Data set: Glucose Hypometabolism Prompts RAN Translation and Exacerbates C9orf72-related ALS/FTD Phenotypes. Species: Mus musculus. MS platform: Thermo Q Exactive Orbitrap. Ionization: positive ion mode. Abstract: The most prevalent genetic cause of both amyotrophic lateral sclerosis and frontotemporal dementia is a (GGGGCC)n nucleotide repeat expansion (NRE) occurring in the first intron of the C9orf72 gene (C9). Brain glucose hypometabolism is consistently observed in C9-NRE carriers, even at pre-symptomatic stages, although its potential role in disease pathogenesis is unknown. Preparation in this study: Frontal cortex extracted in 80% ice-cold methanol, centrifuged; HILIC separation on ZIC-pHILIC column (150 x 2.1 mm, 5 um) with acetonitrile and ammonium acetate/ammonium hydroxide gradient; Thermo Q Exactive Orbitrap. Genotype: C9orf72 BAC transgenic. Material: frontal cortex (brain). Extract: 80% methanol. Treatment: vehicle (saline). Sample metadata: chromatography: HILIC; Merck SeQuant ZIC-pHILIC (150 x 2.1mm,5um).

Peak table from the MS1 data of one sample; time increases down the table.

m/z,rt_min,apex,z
132.110,7.13,4.5e4,-
274.143,7.13,4.1e4,-
310.044,7.13,3.5e4,-
240.065,7.13,3.4e4,-
219.079,7.13,3.3e4,-
127.061,7.13,3.2e4,-
423.133,7.15,2.6e5,1
132.107,7.15,1.7e5,-
132.096,7.15,1.6e5,-
132.097,7.15,1.5e5,-
166.107,7.15,9.2e4,-
134.106,7.15,9.0e4,-
194.084,7.15,6.2e4,-
395.042,7.15,4.2e4,-
72.766,7.15,3.0e4,-
354.077,7.17,4.1e4,-
449.058,7.17,4.0e4,-
132.093,7.17,3.9e4,-
329.025,7.17,3.3e4,-
611.183,7.17,3.1e4,-
156.051,7.17,2.4e4,-
128.107,7.19,1.0e5,-
164.091,7.19,4.0e4,-
101.060,7.19,3.8e4,-
278.116,7.19,3.2e4,-
196.080,7.19,2.8e4,-
284.098,7.19,2.8e4,-
90.066,7.19,2.7e4,-
430.156,7.21,2.8e5,1
133.072,7.21,2.6e5,-
203.102,7.21,1.5e5,-
176.128,7.21,1.3e5,-
186.123,7.21,1.0e5,-
171.027,7.21,7.6e4,-
225.084,7.21,6.6e4,-
132.108,7.21,5.3e4,-
157.133,7.21,4.8e4,-
252.108,7.21,4.2e4,-
145.097,7.21,3.5e4,-
222.129,7.21,3.0e4,-
